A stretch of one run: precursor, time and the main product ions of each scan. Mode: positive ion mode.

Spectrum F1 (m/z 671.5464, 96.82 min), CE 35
{403.774, 136},{404.495, 91},{407.429, 112},{419.297, 176},{441.270, 81},{539.952, 128},{567.354, 147},{611.664, 151},{625.310, 315},{626.110, 160},{626.733, 157},{635.511, 86},{639.014, 81},{641.115, 105},{651.810, 86},{653.007, 719},{653.698, 999},{654.583, 142}

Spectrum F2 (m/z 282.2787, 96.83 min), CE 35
{95.097, 45},{108.999, 55},{111.068, 42},{123.079, 42},{124.990, 44},{135.060, 68},{149.131, 81},{151.104, 45},{163.118, 85},{177.136, 86},{184.169, 42},{191.090, 46},{198.187, 42},{247.231, 959},{264.175, 58},{265.226, 999},{265.975, 95},{267.084, 55}

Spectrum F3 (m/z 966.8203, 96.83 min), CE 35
{447.116, 82},{683.700, 250},{684.561, 68},{695.643, 109},{697.614, 999},{698.742, 365},{699.565, 116},{705.732, 84},{711.528, 225},{712.817, 141},{737.738, 86},{739.363, 80},{879.646, 79},{931.772, 68},{947.899, 643},{948.949, 234},{949.905, 754},{950.864, 588}

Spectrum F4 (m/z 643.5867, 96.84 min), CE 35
{371.011, 74},{372.148, 83},{389.130, 150},{390.329, 199},{391.295, 156},{463.166, 76},{541.410, 86},{567.102, 75},{594.562, 85},{597.812, 93},{600.278, 95},{601.947, 86},{607.661, 250},{611.357, 173},{624.800, 350},{625.502, 999},{626.578, 143},{627.216, 113}

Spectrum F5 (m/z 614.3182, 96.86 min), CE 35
{283.156, 145},{287.274, 93},{305.235, 119},{331.312, 121},{380.073, 89},{415.298, 712},{463.372, 139},{509.664, 191},{512.380, 82},{550.488, 82},{553.567, 132},{565.461, 108},{567.588, 402},{568.628, 217},{577.902, 90},{595.490, 899},{596.427, 624},{597.404, 999}

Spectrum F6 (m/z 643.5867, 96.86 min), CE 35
{371.132, 58},{390.667, 43},{425.053, 28},{459.293, 999},{523.459, 37},{563.528, 32},{584.817, 34},{585.822, 45},{597.653, 50},{598.965, 41},{602.512, 44},{608.526, 54},{609.381, 54},{615.682, 50},{625.631, 88},{626.465, 154},{627.200, 177},{627.841, 90}

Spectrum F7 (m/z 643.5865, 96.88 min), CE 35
{253.167, 94},{287.057, 89},{288.230, 80},{293.242, 103},{389.366, 263},{392.433, 86},{408.495, 109},{409.894, 95},{415.383, 107},{432.758, 111},{567.737, 191},{585.643, 173},{597.531, 201},{607.367, 122},{614.389, 74},{624.704, 368},{625.497, 999},{626.393, 329}

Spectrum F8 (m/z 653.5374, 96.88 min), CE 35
{265.200, 55},{383.346, 37},{384.472, 21},{387.271, 87},{389.240, 35},{401.425, 69},{403.207, 100},{404.455, 46},{443.390, 92},{444.517, 27},{471.386, 27},{599.633, 71},{600.643, 31},{611.792, 26},{635.594, 999},{636.645, 645}

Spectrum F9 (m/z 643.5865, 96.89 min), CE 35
{221.147, 27},{264.775, 40},{316.963, 25},{331.303, 34},{353.132, 39},{373.052, 45},{389.190, 46},{415.368, 35},{459.318, 999},{516.496, 32},{523.114, 43},{556.029, 26},{586.678, 38},{601.572, 29},{603.362, 42},{612.729, 37},{626.028, 259},{627.067, 372}

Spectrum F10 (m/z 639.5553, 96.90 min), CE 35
{282.266, 171},{370.349, 129},{371.332, 167},{372.321, 254},{387.151, 202},{388.229, 328},{389.358, 822},{390.332, 997},{406.335, 279},{407.203, 580},{408.020, 387},{409.033, 288},{595.075, 191},{612.641, 241},{613.567, 97},{622.507, 999},{623.553, 889},{624.439, 100}

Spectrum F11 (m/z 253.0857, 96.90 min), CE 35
{95.134, 61},{109.094, 58},{123.059, 67},{128.960, 121},{151.051, 999},{175.052, 59},{179.138, 47},{185.168, 49},{193.014, 60},{195.149, 104},{197.205, 98},{207.243, 76},{211.099, 112},{217.146, 86},{225.218, 77},{235.251, 587},{238.175, 111},{239.190, 60}

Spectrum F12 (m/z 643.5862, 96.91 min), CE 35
{331.224, 160},{380.908, 121},{389.288, 366},{390.361, 249},{391.379, 135},{392.371, 179},{408.989, 185},{409.960, 149},{451.437, 126},{553.456, 104},{583.602, 108},{597.824, 113},{599.646, 189},{602.417, 110},{614.688, 101},{624.669, 452},{625.492, 999},{626.350, 218}

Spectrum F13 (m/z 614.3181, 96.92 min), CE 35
{221.101, 90},{265.115, 122},{309.156, 168},{415.319, 777},{450.933, 80},{509.827, 100},{513.460, 99},{521.063, 78},{553.412, 171},{555.618, 76},{567.515, 381},{568.607, 229},{572.954, 105},{578.992, 129},{583.541, 75},{595.739, 852},{596.671, 526},{597.324, 999}

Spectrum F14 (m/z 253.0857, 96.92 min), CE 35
{97.058, 67},{123.097, 87},{129.076, 131},{151.051, 999},{155.110, 75},{165.083, 80},{169.019, 112},{182.081, 64},{194.961, 109},{197.066, 208},{207.164, 121},{209.249, 68},{211.016, 148},{213.059, 66},{225.179, 270},{234.274, 112},{235.132, 611},{238.093, 80}

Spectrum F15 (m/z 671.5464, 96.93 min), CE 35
{265.235, 139},{295.056, 51},{417.331, 47},{419.140, 146},{445.231, 45},{464.133, 50},{550.954, 55},{567.305, 104},{582.989, 54},{601.641, 52},{603.451, 51},{624.733, 61},{625.388, 270},{626.913, 47},{638.559, 59},{639.585, 80},{652.862, 199},{653.595, 999}

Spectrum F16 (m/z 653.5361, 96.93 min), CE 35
{324.336, 44},{370.310, 27},{383.431, 40},{387.291, 49},{389.469, 40},{401.332, 69},{403.299, 110},{404.380, 43},{406.918, 29},{443.417, 51},{444.358, 27},{471.290, 47},{599.698, 41},{600.676, 30},{607.897, 25},{635.634, 999},{636.627, 573},{637.327, 44}

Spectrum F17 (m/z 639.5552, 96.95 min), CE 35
{205.002, 136},{219.003, 86},{369.285, 175},{371.087, 294},{372.179, 84},{387.200, 617},{388.819, 360},{389.474, 999},{390.460, 381},{404.878, 88},{406.078, 92},{406.948, 919},{408.135, 195},{429.983, 96},{594.369, 108},{611.593, 245},{621.585, 656},{622.469, 490}

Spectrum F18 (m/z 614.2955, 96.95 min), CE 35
{221.045, 76},{301.069, 97},{307.354, 69},{415.296, 466},{509.399, 78},{525.368, 65},{550.351, 78},{553.142, 142},{555.241, 82},{564.418, 68},{565.489, 86},{567.531, 374},{568.700, 76},{569.554, 75},{577.783, 110},{595.486, 269},{596.332, 416},{597.318, 999}

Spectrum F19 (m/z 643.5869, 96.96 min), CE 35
{264.964, 46},{283.885, 40},{331.343, 35},{389.464, 46},{392.946, 47},{415.121, 48},{441.242, 30},{459.226, 999},{523.267, 38},{569.534, 38},{572.598, 27},{577.381, 35},{597.737, 38},{608.332, 35},{613.459, 39},{625.825, 148},{626.846, 377},{627.702, 80}

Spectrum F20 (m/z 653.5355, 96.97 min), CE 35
{265.249, 74},{323.267, 44},{324.389, 61},{383.366, 43},{387.406, 52},{389.308, 57},{401.333, 93},{403.336, 149},{404.399, 27},{425.285, 26},{431.401, 38},{439.466, 31},{443.482, 55},{471.566, 33},{599.687, 64},{600.642, 37},{635.642, 999},{636.709, 634}

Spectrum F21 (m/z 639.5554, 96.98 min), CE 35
{204.959, 116},{219.119, 78},{283.266, 46},{369.179, 146},{370.432, 57},{371.394, 142},{387.211, 573},{388.364, 174},{389.341, 999},{390.377, 221},{405.149, 83},{406.885, 889},{407.794, 126},{594.671, 85},{611.762, 145},{612.590, 66},{621.601, 669},{622.664, 387}

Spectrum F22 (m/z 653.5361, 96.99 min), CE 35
{265.222, 24},{323.174, 23},{383.373, 22},{385.091, 39},{387.252, 54},{388.927, 42},{401.365, 44},{403.454, 87},{439.438, 26},{443.429, 50},{599.638, 54},{609.604, 27},{634.983, 297},{635.695, 999},{636.611, 42}

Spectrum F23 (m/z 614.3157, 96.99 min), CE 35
{264.992, 120},{325.686, 71},{327.275, 79},{331.273, 75},{371.103, 124},{415.349, 619},{427.657, 70},{483.244, 112},{509.422, 108},{553.457, 94},{554.899, 95},{567.620, 404},{568.542, 86},{577.153, 88},{578.752, 146},{595.601, 770},{596.410, 616},{597.422, 999}

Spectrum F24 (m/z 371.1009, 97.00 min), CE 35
{133.030, 30},{259.103, 64},{327.169, 53},{328.220, 156},{329.189, 33},{352.224, 98},{353.292, 115},{355.115, 999}

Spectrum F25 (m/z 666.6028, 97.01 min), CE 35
{369.284, 75},{389.461, 93},{406.982, 161},{415.319, 102},{415.929, 68},{417.436, 112},{435.304, 64},{439.418, 251},{495.337, 75},{558.105, 71},{571.796, 60},{593.190, 97},{609.402, 77},{621.544, 129},{625.545, 70},{648.832, 271},{649.688, 999},{650.659, 241}

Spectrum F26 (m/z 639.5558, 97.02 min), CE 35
{204.995, 136},{219.032, 117},{369.269, 137},{370.172, 78},{371.373, 190},{387.152, 483},{388.240, 174},{389.297, 999},{390.304, 253},{406.432, 170},{407.071, 757},{407.900, 104},{430.024, 57},{594.589, 90},{611.525, 218},{612.553, 93},{621.582, 800},{622.632, 529}

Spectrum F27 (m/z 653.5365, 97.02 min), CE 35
{323.398, 35},{383.412, 49},{387.230, 52},{389.289, 28},{401.315, 53},{403.321, 93},{406.891, 34},{425.331, 22},{439.433, 25},{443.407, 53},{471.369, 46},{599.705, 66},{617.529, 34},{621.294, 42},{634.870, 130},{635.660, 999},{636.670, 23},{637.592, 23}

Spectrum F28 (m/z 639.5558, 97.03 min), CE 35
{205.167, 112},{371.347, 129},{372.423, 165},{387.223, 191},{388.312, 402},{389.306, 845},{390.345, 963},{391.206, 280},{406.932, 459},{407.861, 578},{408.814, 218},{431.153, 97},{595.282, 179},{612.646, 279},{613.584, 101},{622.633, 999},{623.583, 760},{624.510, 158}

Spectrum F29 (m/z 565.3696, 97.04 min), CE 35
{237.018, 59},{253.186, 999},{254.194, 256},{309.355, 943},{312.340, 74},{313.307, 61},{326.889, 72},{463.483, 59},{477.382, 48},{506.461, 48},{519.439, 66},{520.881, 49},{529.037, 54},{529.695, 71},{533.325, 74},{546.672, 334},{547.476, 959},{548.615, 245}

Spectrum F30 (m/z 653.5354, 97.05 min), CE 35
{265.242, 48},{323.313, 33},{383.211, 26},{387.171, 54},{389.359, 24},{401.366, 46},{403.435, 121},{406.934, 28},{443.392, 36},{471.497, 26},{599.737, 75},{609.410, 22},{617.359, 20},{621.455, 29},{635.014, 108},{635.659, 999}

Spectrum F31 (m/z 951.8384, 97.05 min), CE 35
{431.209, 71},{449.301, 33},{451.212, 21},{683.427, 59},{696.754, 38},{697.645, 296},{698.654, 22},{701.368, 67},{933.255, 48},{934.370, 53},{935.804, 999},{936.438, 26},{951.852, 27}

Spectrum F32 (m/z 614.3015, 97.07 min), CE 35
{309.164, 97},{350.873, 157},{375.165, 114},{407.098, 120},{415.320, 817},{441.414, 95},{509.374, 166},{520.669, 131},{525.404, 97},{540.441, 99},{565.320, 153},{567.672, 480},{568.492, 234},{577.721, 126},{578.685, 172},{595.775, 956},{596.864, 663},{597.520, 999}

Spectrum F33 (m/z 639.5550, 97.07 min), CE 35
{204.913, 169},{282.202, 261},{369.339, 126},{370.292, 147},{387.234, 276},{388.272, 432},{389.275, 845},{390.364, 999},{391.350, 256},{406.895, 287},{407.973, 756},{409.106, 234},{594.625, 176},{595.529, 194},{612.498, 264},{622.624, 937},{623.486, 592},{624.267, 244}

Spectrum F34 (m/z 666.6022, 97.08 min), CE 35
{238.146, 170},{309.363, 111},{389.339, 141},{461.721, 140},{465.401, 218},{474.305, 131},{478.482, 121},{495.375, 146},{546.061, 129},{590.412, 115},{616.399, 122},{620.548, 126},{621.377, 285},{630.394, 117},{647.825, 420},{648.675, 999},{649.441, 646},{661.482, 171}

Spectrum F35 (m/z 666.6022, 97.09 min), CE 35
{371.961, 78},{373.056, 62},{389.241, 63},{401.430, 75},{407.003, 72},{415.117, 124},{417.462, 64},{457.467, 68},{465.326, 119},{551.218, 72},{573.656, 68},{581.557, 62},{607.137, 91},{621.350, 62},{622.520, 68},{631.621, 171},{648.707, 250},{649.619, 999}

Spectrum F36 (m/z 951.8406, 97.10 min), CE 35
{431.229, 118},{433.244, 29},{448.905, 21},{683.665, 20},{697.676, 350},{701.416, 65},{933.668, 41},{934.841, 45},{935.952, 999}

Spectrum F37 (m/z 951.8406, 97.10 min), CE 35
{431.177, 125},{432.044, 21},{433.214, 27},{449.179, 26},{683.436, 96},{685.505, 28},{697.598, 280},{698.688, 95},{701.587, 68},{831.455, 24},{935.806, 999},{936.928, 312}

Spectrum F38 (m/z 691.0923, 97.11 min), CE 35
{349.414, 298},{389.272, 215},{419.206, 290},{499.529, 224},{505.303, 196},{531.311, 490},{577.443, 219},{605.141, 188},{615.721, 179},{628.530, 207},{629.341, 264},{632.862, 195},{641.680, 374},{644.778, 216},{645.743, 193},{654.739, 815},{672.730, 875},{673.587, 999}

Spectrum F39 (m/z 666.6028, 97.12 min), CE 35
{357.267, 102},{369.323, 90},{398.377, 72},{448.708, 86},{462.491, 73},{495.495, 93},{510.530, 87},{524.925, 73},{608.594, 130},{617.725, 89},{623.272, 112},{630.267, 120},{637.990, 147},{639.494, 129},{641.017, 73},{647.774, 230},{648.668, 999},{649.848, 189}

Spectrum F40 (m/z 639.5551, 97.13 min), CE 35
{205.257, 78},{219.165, 66},{253.170, 40},{255.016, 37},{319.323, 77},{369.298, 124},{370.695, 47},{371.336, 124},{387.352, 355},{389.308, 999},{404.742, 47},{406.333, 207},{407.002, 670},{593.558, 40},{611.691, 170},{620.836, 302},{621.634, 828},{622.546, 35}

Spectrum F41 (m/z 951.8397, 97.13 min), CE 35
{430.964, 84},{431.784, 22},{433.197, 40},{447.261, 20},{449.161, 35},{452.548, 20},{682.871, 23},{697.626, 311},{701.512, 21},{933.667, 36},{934.896, 72},{935.895, 999}

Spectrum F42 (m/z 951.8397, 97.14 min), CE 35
{431.140, 108},{432.256, 21},{447.302, 21},{449.213, 33},{683.379, 48},{684.526, 21},{697.649, 393},{698.740, 85},{701.579, 56},{831.292, 23},{933.727, 30},{935.782, 999},{936.938, 343}

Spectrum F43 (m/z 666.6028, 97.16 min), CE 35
{311.377, 122},{313.293, 124},{336.344, 105},{384.657, 86},{395.362, 105},{419.302, 94},{509.526, 119},{526.738, 71},{532.443, 65},{566.498, 67},{576.398, 110},{607.836, 102},{622.468, 70},{630.195, 94},{635.474, 90},{647.987, 189},{648.792, 999},{649.956, 89}

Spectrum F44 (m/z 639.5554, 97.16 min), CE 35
{191.024, 50},{201.044, 51},{205.047, 114},{219.022, 79},{249.279, 38},{252.821, 38},{369.339, 124},{371.154, 226},{386.423, 59},{387.229, 430},{388.733, 119},{389.437, 999},{404.849, 47},{406.347, 280},{406.979, 542},{611.617, 183},{620.744, 203},{621.550, 953}

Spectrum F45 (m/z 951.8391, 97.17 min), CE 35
{431.191, 100},{432.229, 26},{433.398, 21},{449.113, 30},{683.501, 76},{697.664, 351},{698.665, 102},{701.501, 122},{831.664, 37},{934.220, 38},{935.200, 88},{935.879, 999},{936.998, 310}

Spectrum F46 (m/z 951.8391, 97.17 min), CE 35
{431.167, 28},{432.203, 40},{433.300, 66},{449.805, 32},{641.679, 23},{684.403, 32},{697.604, 85},{698.651, 239},{699.696, 66},{701.582, 36},{702.421, 61},{703.718, 29},{832.318, 37},{936.148, 172},{936.916, 999},{937.904, 268}

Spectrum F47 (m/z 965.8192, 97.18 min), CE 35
{431.219, 91},{625.682, 90},{635.514, 87},{683.526, 575},{684.869, 97},{697.581, 722},{698.355, 149},{699.762, 93},{737.774, 131},{739.568, 267},{836.021, 111},{875.468, 81},{905.523, 136},{907.816, 89},{909.848, 92},{947.041, 204},{947.811, 807},{949.791, 999}

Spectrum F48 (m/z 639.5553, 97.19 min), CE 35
{205.123, 103},{219.107, 85},{232.931, 63},{254.963, 46},{313.021, 87},{369.343, 148},{371.354, 188},{386.674, 68},{387.283, 405},{388.361, 74},{389.341, 999},{404.985, 46},{405.951, 43},{406.974, 786},{593.526, 44},{611.637, 210},{620.978, 464},{621.696, 869}

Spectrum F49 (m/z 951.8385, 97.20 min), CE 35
{329.274, 26},{431.235, 84},{432.187, 51},{433.374, 35},{449.169, 29},{671.957, 22},{684.353, 22},{697.612, 65},{698.697, 281},{699.767, 99},{701.060, 22},{702.198, 44},{832.560, 21},{906.859, 26},{934.864, 21},{936.174, 245},{936.911, 999},{937.972, 264}

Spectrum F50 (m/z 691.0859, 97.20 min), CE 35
{277.289, 105},{347.268, 117},{436.327, 152},{437.189, 187},{438.456, 106},{452.927, 127},{543.502, 124},{546.493, 98},{561.480, 230},{629.190, 175},{635.257, 115},{642.289, 142},{645.283, 159},{654.626, 268},{655.346, 466},{662.617, 101},{672.617, 999},{673.648, 402}

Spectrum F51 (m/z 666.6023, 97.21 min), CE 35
{283.284, 123},{311.348, 132},{387.179, 72},{407.095, 73},{415.766, 73},{417.283, 110},{423.434, 86},{471.507, 82},{510.555, 90},{588.385, 93},{605.078, 80},{609.177, 70},{610.549, 78},{622.576, 76},{623.701, 267},{625.527, 157},{649.771, 197},{650.766, 999}

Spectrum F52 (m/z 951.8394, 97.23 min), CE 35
{431.122, 32},{432.246, 56},{433.190, 30},{434.200, 21},{489.164, 31},{684.256, 40},{697.659, 85},{698.696, 269},{699.736, 56},{701.362, 42},{702.520, 30},{832.531, 30},{935.483, 26},{936.778, 999},{937.952, 265}

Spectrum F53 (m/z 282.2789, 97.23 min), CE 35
{95.080, 64},{109.111, 38},{111.106, 34},{123.110, 43},{135.092, 85},{137.120, 42},{142.107, 55},{149.055, 77},{163.145, 74},{170.135, 39},{177.214, 66},{184.131, 52},{191.201, 57},{198.106, 61},{226.257, 35},{247.232, 830},{265.202, 999},{266.103, 102}

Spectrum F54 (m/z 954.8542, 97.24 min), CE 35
{312.318, 32},{432.208, 99},{433.096, 63},{449.083, 32},{624.497, 42},{641.285, 31},{684.395, 42},{697.671, 32},{698.860, 93},{699.661, 316},{700.796, 61},{779.833, 52},{832.484, 34},{855.712, 34},{865.634, 33},{894.798, 40},{937.713, 999},{938.740, 348}

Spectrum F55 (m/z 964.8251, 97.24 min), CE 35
{431.181, 119},{625.731, 73},{634.830, 102},{683.609, 289},{684.691, 238},{685.606, 88},{697.775, 534},{698.707, 100},{701.622, 105},{710.678, 78},{737.508, 82},{739.530, 123},{907.847, 130},{919.115, 143},{945.790, 99},{947.196, 490},{948.092, 209},{949.858, 999}

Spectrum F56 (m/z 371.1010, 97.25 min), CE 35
{133.076, 103},{177.123, 72},{259.121, 41},{265.064, 32},{283.224, 37},{327.322, 43},{328.202, 67},{329.276, 27},{352.303, 198},{353.290, 136},{355.109, 999}

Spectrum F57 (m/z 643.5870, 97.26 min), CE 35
{243.233, 85},{282.329, 88},{371.967, 131},{374.266, 98},{388.753, 89},{389.957, 126},{391.363, 191},{392.356, 173},{409.356, 84},{449.908, 110},{567.556, 106},{585.555, 117},{596.783, 158},{607.413, 102},{615.198, 84},{616.234, 85},{624.610, 356},{625.511, 999}

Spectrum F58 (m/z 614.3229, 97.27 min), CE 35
{283.352, 168},{306.970, 187},{309.026, 155},{415.259, 670},{421.494, 100},{509.470, 119},{521.426, 103},{553.515, 118},{555.104, 139},{567.462, 399},{568.355, 176},{578.555, 250},{579.451, 116},{581.988, 108},{582.887, 107},{595.532, 863},{596.664, 809},{597.553, 999}

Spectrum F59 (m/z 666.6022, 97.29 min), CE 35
{219.088, 77},{312.387, 70},{389.302, 107},{390.296, 88},{415.653, 70},{416.380, 104},{484.526, 78},{526.468, 77},{580.638, 77},{601.664, 77},{622.432, 225},{623.509, 240},{625.717, 126},{632.813, 145},{642.848, 70},{649.770, 88},{650.593, 999},{651.431, 313}

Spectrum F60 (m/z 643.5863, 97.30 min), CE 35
{254.108, 114},{265.100, 91},{374.383, 96},{389.314, 115},{390.346, 159},{392.472, 190},{408.923, 210},{409.904, 286},{432.993, 105},{509.715, 108},{596.933, 154},{597.550, 189},{601.885, 120},{607.613, 94},{614.706, 168},{624.623, 264},{625.476, 999},{626.392, 243}

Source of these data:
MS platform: LTQ-FT (Thermo Fisher Scientific)
Run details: blank or medium control
Data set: LC-MS analysis of parsley
Repository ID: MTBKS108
